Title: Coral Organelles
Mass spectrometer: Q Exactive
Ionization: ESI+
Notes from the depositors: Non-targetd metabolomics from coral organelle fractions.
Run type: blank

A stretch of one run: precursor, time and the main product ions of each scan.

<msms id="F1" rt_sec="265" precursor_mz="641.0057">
<peak_mz>275.1226 314.9530 455.9905 477.9791 518.0176 562.0048 601.9518 602.0237 603.0218 640.9966</peak_mz>
<i>6 7 6 9 7 8 16 100 10 15</i>
</msms>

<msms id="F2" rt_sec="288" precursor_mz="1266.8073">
<peak_mz>154.0613 180.1064 195.1136 276.9427 622.0339 644.0112 645.0222 646.0077 1209.3582 1242.4028</peak_mz>
<i>7 8 7 7 8 100 17 9 12 9</i>
</msms>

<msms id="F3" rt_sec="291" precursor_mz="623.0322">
<peak_mz>393.9716 413.9783 415.9742 455.9879 475.9934 477.9888 540.0060 541.0093 558.0161 623.0293</peak_mz>
<i>24 15 18 20 23 41 100 14 34 82</i>
</msms>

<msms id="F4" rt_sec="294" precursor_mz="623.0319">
<peak_mz>331.9510 393.9676 413.9733 415.9702 455.9851 475.9913 477.9861 540.0040 558.0148 623.0287</peak_mz>
<i>15 23 15 15 20 23 41 100 33 86</i>
</msms>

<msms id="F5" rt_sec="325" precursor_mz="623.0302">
<peak_mz>393.9696 413.9738 415.9714 455.9856 475.9922 477.9879 540.0046 541.0076 558.0159 623.0319</peak_mz>
<i>23 15 12 24 25 39 100 13 35 85</i>
</msms>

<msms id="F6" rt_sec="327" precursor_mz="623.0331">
<peak_mz>331.9540 393.9690 413.9756 415.9692 455.9847 475.9913 477.9859 540.0026 558.0150 623.0306</peak_mz>
<i>18 29 17 13 23 24 48 100 37 82</i>
</msms>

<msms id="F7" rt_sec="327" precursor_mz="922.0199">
<peak_mz>116.9208 173.0977 195.8777 250.1715 280.9118 640.7787 664.9109 677.9720 703.0319 922.0115</peak_mz>
<i>5 7 5 6 5 6 4 6 5 100</i>
</msms>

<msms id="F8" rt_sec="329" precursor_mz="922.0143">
<peak_mz>102.0553 176.9106 300.1505 307.1271 443.0786 622.0417 773.0605 866.8159 884.8882 922.0157</peak_mz>
<i>5 4 4 4 4 6 3 4 3 100</i>
</msms>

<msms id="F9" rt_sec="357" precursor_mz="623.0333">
<peak_mz>393.9706 413.9765 415.9728 455.9863 475.9955 477.9895 540.0062 541.0139 558.0175 623.0336</peak_mz>
<i>24 15 16 24 25 47 100 13 36 92</i>
</msms>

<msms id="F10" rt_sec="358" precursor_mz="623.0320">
<peak_mz>393.9720 413.9783 415.9745 455.9893 475.9932 477.9899 540.0080 541.0101 558.0200 623.0328</peak_mz>
<i>24 15 17 21 21 37 100 12 32 81</i>
</msms>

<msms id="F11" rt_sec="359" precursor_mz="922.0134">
<peak_mz>112.0544 116.0011 132.9740 201.1261 242.1097 269.0215 298.1241 334.8193 790.9910 922.0129</peak_mz>
<i>4 4 4 4 4 4 5 4 4 100</i>
</msms>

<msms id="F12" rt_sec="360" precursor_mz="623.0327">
<peak_mz>331.9522 393.9696 413.9757 415.9726 455.9890 475.9931 477.9881 540.0048 558.0175 623.0306</peak_mz>
<i>14 22 16 14 22 23 37 100 30 94</i>
</msms>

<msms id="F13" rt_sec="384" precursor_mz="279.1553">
<peak_mz>95.0920 115.0581 149.0241 150.0262 163.0777 191.0686 240.1374 257.1454 275.1504</peak_mz>
<i>8 7 100 14 6 5 12 7 9</i>
</msms>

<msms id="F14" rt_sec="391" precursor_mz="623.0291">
<peak_mz>331.9497 393.9655 413.9720 415.9663 455.9825 475.9902 477.9844 540.0011 558.0128 623.0268</peak_mz>
<i>15 26 16 15 19 22 44 100 34 86</i>
</msms>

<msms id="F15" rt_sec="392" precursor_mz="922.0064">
<peak_mz>132.9871 245.0756 301.1358 425.0112 456.7099 520.9699 540.9236 671.1782 789.9916 922.0036</peak_mz>
<i>4 4 10 5 5 4 5 4 5 100</i>
</msms>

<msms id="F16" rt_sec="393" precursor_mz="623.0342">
<peak_mz>393.9673 413.9748 415.9699 455.9846 475.9893 477.9872 540.0044 541.0079 558.0150 623.0315</peak_mz>
<i>20 15 13 19 20 37 100 14 33 96</i>
</msms>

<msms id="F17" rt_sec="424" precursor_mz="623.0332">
<peak_mz>331.9555 393.9690 413.9769 415.9712 455.9891 475.9935 477.9901 540.0078 558.0176 623.0321</peak_mz>
<i>13 24 15 12 21 24 45 100 37 86</i>
</msms>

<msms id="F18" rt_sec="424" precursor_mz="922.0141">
<peak_mz>216.0987 283.8344 566.9429 922.0160</peak_mz>
<i>5 5 5 100</i>
</msms>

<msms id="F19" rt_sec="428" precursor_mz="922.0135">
<peak_mz>187.9052 519.2703 617.5330 789.9888 797.9387 922.0119</peak_mz>
<i>4 11 5 5 5 100</i>
</msms>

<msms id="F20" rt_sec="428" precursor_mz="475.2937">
<peak_mz>147.1196 251.0452 252.0504 253.0461 307.0201 307.1072 308.1155 363.1700 364.1779 419.2220</peak_mz>
<i>3 100 14 3 2 55 10 29 8 2</i>
</msms>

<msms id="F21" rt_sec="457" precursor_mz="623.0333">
<peak_mz>331.9525 393.9703 413.9778 415.9707 455.9884 475.9949 477.9889 540.0057 558.0181 623.0332</peak_mz>
<i>15 27 13 14 18 19 43 100 32 81</i>
</msms>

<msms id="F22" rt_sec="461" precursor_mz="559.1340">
<peak_mz>169.0498 223.0575 224.0655 225.0429 225.0636 227.0388 287.0046 299.0654 301.2062 559.1306</peak_mz>
<i>6 7 5 16 8 12 8 6 8 100</i>
</msms>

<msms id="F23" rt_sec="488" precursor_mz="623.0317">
<peak_mz>331.9534 393.9685 413.9765 415.9728 455.9883 475.9933 477.9893 540.0067 558.0164 623.0338</peak_mz>
<i>13 21 14 16 20 20 33 100 32 77</i>
</msms>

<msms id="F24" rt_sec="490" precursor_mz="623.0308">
<peak_mz>331.9510 393.9678 413.9745 415.9717 455.9833 475.9920 477.9876 540.0026 558.0145 623.0303</peak_mz>
<i>15 28 20 16 18 28 43 100 40 87</i>
</msms>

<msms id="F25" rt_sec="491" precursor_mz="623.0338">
<peak_mz>331.9518 393.9688 413.9747 415.9721 455.9835 475.9919 477.9880 540.0026 558.0153 623.0297</peak_mz>
<i>16 30 15 14 21 26 37 100 33 67</i>
</msms>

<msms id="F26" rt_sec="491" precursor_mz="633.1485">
<peak_mz>223.0604 225.0659 287.0158 299.0731 300.0653 301.0602 356.0733 357.0521 358.0717 633.1503</peak_mz>
<i>5 4 10 4 5 6 7 5 4 100</i>
</msms>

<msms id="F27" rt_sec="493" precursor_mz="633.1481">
<peak_mz>223.0620 285.0104 287.0058 299.0627 303.0590 355.0725 357.0627 361.0281 373.0926 633.1491</peak_mz>
<i>11 10 10 14 7 10 11 9 10 100</i>
</msms>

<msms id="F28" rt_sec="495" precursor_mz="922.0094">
<peak_mz>135.0097 195.0057 330.9761 410.2081 411.1608 507.3816 602.9473 722.5198 813.9311 922.0093</peak_mz>
<i>6 7 7 7 6 6 7 7 6 100</i>
</msms>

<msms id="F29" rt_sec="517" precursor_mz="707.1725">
<peak_mz>223.0628 225.0426 285.0110 299.0608 355.0753 356.0685 357.0721 359.0266 373.0908 707.1716</peak_mz>
<i>6 4 4 6 5 6 9 6 5 100</i>
</msms>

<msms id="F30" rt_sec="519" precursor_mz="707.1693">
<peak_mz>223.0650 225.0406 285.0065 300.0595 355.0712 357.0600 359.0252 360.0295 431.0985 707.1702</peak_mz>
<i>6 6 6 5 5 8 6 5 5 100</i>
</msms>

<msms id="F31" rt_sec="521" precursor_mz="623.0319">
<peak_mz>331.9509 393.9678 413.9761 415.9708 455.9861 475.9929 477.9868 540.0050 558.0150 623.0296</peak_mz>
<i>11 26 16 17 18 24 38 100 34 84</i>
</msms>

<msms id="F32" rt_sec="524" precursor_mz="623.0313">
<peak_mz>393.9671 413.9720 415.9699 455.9849 475.9920 477.9855 540.0032 541.0054 558.0150 623.0310</peak_mz>
<i>23 18 18 22 26 42 100 14 40 99</i>
</msms>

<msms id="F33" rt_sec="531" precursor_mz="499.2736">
<peak_mz>137.0909 139.0788 162.9065 196.1218 207.1210 230.0658 333.1010 359.1440 499.2730</peak_mz>
<i>5 11 5 6 6 6 7 6 100</i>
</msms>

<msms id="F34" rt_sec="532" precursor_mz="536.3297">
<peak_mz>147.1183 253.0421 254.0479 282.2763 309.1039 310.1086 327.1171 365.1672 366.1695 421.2272</peak_mz>
<i>7 100 9 10 98 16 7 85 12 12</i>
</msms>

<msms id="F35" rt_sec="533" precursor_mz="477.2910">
<peak_mz>119.0835 147.1153 252.9913 253.0404 254.0457 294.0730 309.1040 310.1147 366.1717 373.2992</peak_mz>
<i>4 9 6 100 17 4 28 9 6 4</i>
</msms>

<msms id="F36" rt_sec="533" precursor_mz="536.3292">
<peak_mz>253.0126 253.0415 254.0446 282.2768 283.2722 309.1007 310.1046 327.1090 365.1652 366.1645</peak_mz>
<i>16 100 11 48 12 90 19 11 81 33</i>
</msms>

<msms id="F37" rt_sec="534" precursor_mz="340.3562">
<peak_mz>100.0741 102.0906 116.1060 129.1055 144.1402 172.1688 200.1936 226.2142 338.3458 340.3550</peak_mz>
<i>3 10 9 3 5 4 3 3 3 100</i>
</msms>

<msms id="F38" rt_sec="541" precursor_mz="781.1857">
<peak_mz>225.0406 299.0571 301.0614 355.0691 356.0643 357.0709 358.0643 359.0244 361.0255 781.1850</peak_mz>
<i>6 9 7 13 8 10 7 6 6 100</i>
</msms>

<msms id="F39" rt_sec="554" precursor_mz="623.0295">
<peak_mz>393.9722 413.9758 415.9734 455.9874 475.9964 477.9899 540.0095 541.0146 558.0190 623.0355</peak_mz>
<i>24 15 13 14 20 40 100 14 33 89</i>
</msms>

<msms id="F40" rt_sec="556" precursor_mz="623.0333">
<peak_mz>331.9530 393.9678 413.9742 415.9688 455.9886 475.9923 477.9893 540.0054 558.0150 623.0332</peak_mz>
<i>15 28 20 18 21 23 48 100 36 79</i>
</msms>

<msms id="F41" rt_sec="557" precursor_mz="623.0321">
<peak_mz>331.9484 393.9691 413.9762 415.9706 455.9864 475.9949 477.9886 540.0065 558.0173 623.0334</peak_mz>
<i>14 23 19 13 23 18 41 100 33 79</i>
</msms>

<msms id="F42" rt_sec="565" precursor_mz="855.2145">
<peak_mz>299.0578 300.0589 301.0550 355.0668 356.0730 357.0661 359.0255 361.0252 371.1012 855.2055</peak_mz>
<i>12 10 10 21 18 22 14 11 12 100</i>
</msms>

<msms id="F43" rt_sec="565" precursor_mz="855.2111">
<peak_mz>223.0623 285.0088 299.0584 355.0690 356.0703 357.0662 358.0622 359.0229 360.0278 855.2083</peak_mz>
<i>14 11 15 22 21 17 9 11 8 100</i>
</msms>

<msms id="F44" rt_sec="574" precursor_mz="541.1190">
<peak_mz>167.0526 282.2815 283.2809 299.0661 300.0627 301.0592 344.9576 346.9604 417.0344 541.1201</peak_mz>
<i>4 3 4 7 6 14 2 3 3 100</i>
</msms>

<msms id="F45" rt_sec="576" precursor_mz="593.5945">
<peak_mz>282.2789 309.3253 310.3102 311.3141 312.3064 327.3340 328.3373</peak_mz>
<i>2 20 100 15 2 20 5</i>
</msms>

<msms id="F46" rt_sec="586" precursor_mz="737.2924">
<peak_mz>167.0618 178.9061 247.1193 358.7726 457.2523 569.3012 569.3789 570.3909 571.2333 571.3741</peak_mz>
<i>7 7 8 7 12 8 100 29 8 7</i>
</msms>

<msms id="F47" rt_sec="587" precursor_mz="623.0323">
<peak_mz>351.9576 393.9677 413.9781 415.9646 455.9814 475.9922 477.9809 540.0056 558.0083 623.0253</peak_mz>
<i>16 29 24 24 26 22 41 100 39 79</i>
</msms>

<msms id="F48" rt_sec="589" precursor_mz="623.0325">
<peak_mz>393.9666 413.9699 415.9704 455.9790 475.9898 477.9842 540.0038 541.0114 558.0139 623.0279</peak_mz>
<i>25 25 13 18 29 43 100 10 37 87</i>
</msms>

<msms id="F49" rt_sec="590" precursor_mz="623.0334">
<peak_mz>289.9483 331.9533 393.9688 413.9774 455.9900 475.9980 477.9896 540.0074 558.0165 623.0314</peak_mz>
<i>17 22 28 20 30 28 46 100 32 78</i>
</msms>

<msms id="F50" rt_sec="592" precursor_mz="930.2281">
<peak_mz>223.0621 301.0588 355.0714 356.0570 357.0592 359.0126 361.0111 362.0293 373.0744 446.1039</peak_mz>
<i>59 30 100 49 75 37 47 31 74 32</i>
</msms>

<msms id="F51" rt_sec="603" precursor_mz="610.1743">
<peak_mz>149.0435 167.0547 239.0916 240.0924 285.0067 299.0602 355.0623 356.0721 357.0691 418.9939</peak_mz>
<i>23 45 71 18 36 58 100 33 24 23</i>
</msms>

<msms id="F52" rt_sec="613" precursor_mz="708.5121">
<peak_mz>495.2617 496.2689 551.2664 551.3270 552.3278 607.3886 608.3904 609.3907 663.4479 664.4506</peak_mz>
<i>100 36 12 100 34 74 22 12 39 30</i>
</msms>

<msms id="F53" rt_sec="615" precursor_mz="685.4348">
<peak_mz>685.2415 685.3026 685.4344 685.7940</peak_mz>
<i>1 1 100 1</i>
</msms>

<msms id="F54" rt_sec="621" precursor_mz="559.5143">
<peak_mz>118.9633 132.9817 176.0674 184.9875 185.8966 235.0624 263.1147 321.1918 333.2002 559.5203</peak_mz>
<i>6 7 12 8 7 7 6 7 7 100</i>
</msms>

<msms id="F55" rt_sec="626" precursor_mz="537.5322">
<peak_mz>281.2955 282.2812 283.2841 284.2878 299.3051 300.3093</peak_mz>
<i>13 100 20 2 14 4</i>
</msms>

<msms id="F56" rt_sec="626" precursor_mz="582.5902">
<peak_mz>254.2461 281.2964 282.2758 283.2779 284.2821 299.3040 300.3089 537.5327 538.5432</peak_mz>
<i>3 28 100 27 2 37 8 8 4</i>
</msms>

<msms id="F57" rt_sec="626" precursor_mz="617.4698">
<peak_mz>132.9921 157.9933 158.9648 209.0831 261.1381 559.5169 560.5244 561.5066 615.5688 615.6005</peak_mz>
<i>5 4 4 4 3 100 30 4 5 7</i>
</msms>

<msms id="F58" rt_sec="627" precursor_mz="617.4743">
<peak_mz>205.0446 259.0587 279.1653 284.8226 293.1280 343.2286 559.5188 560.5171 561.5099 615.5516</peak_mz>
<i>8 5 7 6 6 6 100 41 7 14</i>
</msms>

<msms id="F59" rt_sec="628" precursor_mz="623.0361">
<peak_mz>184.8887 331.9496 393.9694 413.9770 415.9706 475.9997 477.9937 539.9342 540.0051 541.0193</peak_mz>
<i>30 46 58 31 39 30 84 27 100 33</i>
</msms>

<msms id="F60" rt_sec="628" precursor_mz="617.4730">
<peak_mz>176.0713 184.8898 205.0321 226.9533 235.1226 540.0012 559.5147 560.5145 561.5173 615.5728</peak_mz>
<i>6 8 5 8 5 6 100 30 8 11</i>
</msms>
